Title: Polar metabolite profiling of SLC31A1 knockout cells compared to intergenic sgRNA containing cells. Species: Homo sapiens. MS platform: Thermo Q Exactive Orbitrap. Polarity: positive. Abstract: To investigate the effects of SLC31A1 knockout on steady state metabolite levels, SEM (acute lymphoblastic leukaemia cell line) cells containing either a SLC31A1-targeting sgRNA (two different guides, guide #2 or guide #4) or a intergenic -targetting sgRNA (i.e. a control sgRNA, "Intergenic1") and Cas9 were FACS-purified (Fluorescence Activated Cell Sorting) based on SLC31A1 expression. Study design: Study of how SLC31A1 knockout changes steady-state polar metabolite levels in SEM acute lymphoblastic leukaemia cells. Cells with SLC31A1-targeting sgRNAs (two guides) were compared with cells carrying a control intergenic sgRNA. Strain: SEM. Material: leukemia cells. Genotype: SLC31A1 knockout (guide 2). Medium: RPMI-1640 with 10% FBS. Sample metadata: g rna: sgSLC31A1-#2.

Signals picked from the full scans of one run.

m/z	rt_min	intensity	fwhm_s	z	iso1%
385.159	5.81	2.0e5	18	-	-
398.010	5.81	1.5e5	53	-	-
367.004	5.81	1.5e5	17	-	-
362.973	5.81	1.4e5	57	-	-
179.034	5.81	1.4e5	29	-	-
163.071	5.81	1.3e5	16	-	-
138.055	5.81	1.3e5	23	-	-
129.105	5.83	9.9e5	13	-	-
200.055	5.83	3.9e5	31	-	-
216.086	5.83	3.3e5	17	-	-
153.066	5.83	3.0e5	16	-	-
236.076	5.83	1.4e5	18	-	-
365.996	5.83	1.1e5	36	-	-
227.139	5.83	1.1e5	58	-	-
130.086	5.85	2.1e5	16	-	-
228.098	5.85	1.9e5	21	-	-
132.065	5.85	1.8e5	30	-	-
150.055	5.85	1.0e5	18	-	-
178.050	5.87	5.1e5	20	-	-
158.045	5.87	2.5e5	16	-	-
212.084	5.87	2.2e5	23	-	-
222.097	5.89	5.6e5	15	-	-
247.166	5.89	3.9e5	158	-	-
98.071	5.89	2.7e5	8	-	-
139.113	5.89	1.1e5	5	-	-
84.044	5.91	1.7e5	13	-	-
459.974	5.91	1.2e5	88	-	-
145.049	5.91	1.1e5	14	-	-
185.044	5.93	7.6e5	24	1	9
127.073	5.93	3.8e5	14	-	-
168.090	5.93	3.2e5	10	-	-
595.957	5.93	1.1e5	54	-	-
199.180	5.95	2.1e5	35	-	-
789.617	5.95	1.8e5	75	-	-
187.071	5.97	9.3e5	36	-	-
139.124	5.97	2.9e5	13	-	-
118.081	5.97	2.4e5	14	-	-
212.105	5.97	2.0e5	24	-	-
761.586	5.97	1.8e5	92	-	-
106.086	5.97	1.4e5	17	-	-
664.456	5.97	1.3e5	36	-	-
118.051	5.97	1.2e5	10	-	-
139.113	5.99	2.8e5	7	-	-
381.161	5.99	2.5e5	15	-	-
377.250	5.99	2.0e5	15	-	-
655.922	5.99	1.0e5	38	-	-
91.107	6.01	5.5e5	15	-	-
80.049	6.01	1.5e5	16	-	-
212.128	6.01	9.7e4	13	-	-
173.128	6.02	4.7e5	15	-	-
119.083	6.02	3.1e5	12	-	-
118.120	6.02	2.5e5	7	-	-
370.233	6.02	2.4e5	21	-	-
138.122	6.02	2.4e5	16	-	-
74.087	6.02	2.4e5	14	-	-
528.074	6.02	2.3e5	16	-	-
535.091	6.02	2.2e5	12	-	-
133.099	6.02	1.8e5	12	-	-
185.165	6.02	1.4e5	28	-	-
134.118	6.04	4.0e5	28	-	-
73.065	6.04	1.8e5	217	-	-
247.092	6.04	1.5e5	16	-	-
115.075	6.04	1.0e5	15	-	-
231.097	6.06	8.7e5	23	1	12
180.146	6.06	4.5e5	15	-	-
374.144	6.06	3.4e5	16	1	19
139.125	6.06	3.2e5	10	-	-
223.060	6.06	1.9e5	33	-	-
245.065	6.06	1.4e5	30	-	-
137.112	6.06	1.1e5	13	-	-
90.547	6.06	1.1e5	15	-	-
208.154	6.06	1.0e5	82	-	-
217.082	6.08	8.1e5	16	-	-
420.955	6.08	3.8e5	51	-	-
435.938	6.08	1.5e5	63	-	-
119.093	6.08	1.1e5	9	-	-
169.134	6.08	1.0e5	29	-	-
130.159	6.10	6.4e5	45	1	11
787.601	6.10	1.1e5	72	-	-
203.082	6.10	1.0e5	27	-	-
817.932	6.12	1.9e5	50	-	-
132.061	6.12	1.4e5	18	-	-
212.013	6.12	1.0e5	18	-	-
436.931	6.14	1.6e5	39	-	-
433.330	6.14	1.6e5	127	-	-
402.966	6.14	1.3e5	33	-	-
147.080	6.16	1.3e5	110	-	-
434.935	6.20	9.0e5	69	-	-
225.039	6.20	2.6e5	95	-	-
212.105	6.20	2.3e5	21	-	-
496.938	6.20	1.7e5	42	-	-
155.054	6.20	1.2e5	10	-	-
133.072	6.22	3.6e5	10	-	-
221.092	6.22	1.5e5	31	-	-
830.905	6.22	1.1e5	40	-	-
218.102	6.24	1.3e5	58	-	-
212.178	6.28	1.3e5	42	-	-
156.078	6.29	2.2e5	10	-	-
217.104	6.29	1.7e5	16	-	-
141.066	6.31	1.1e6	8	-	-
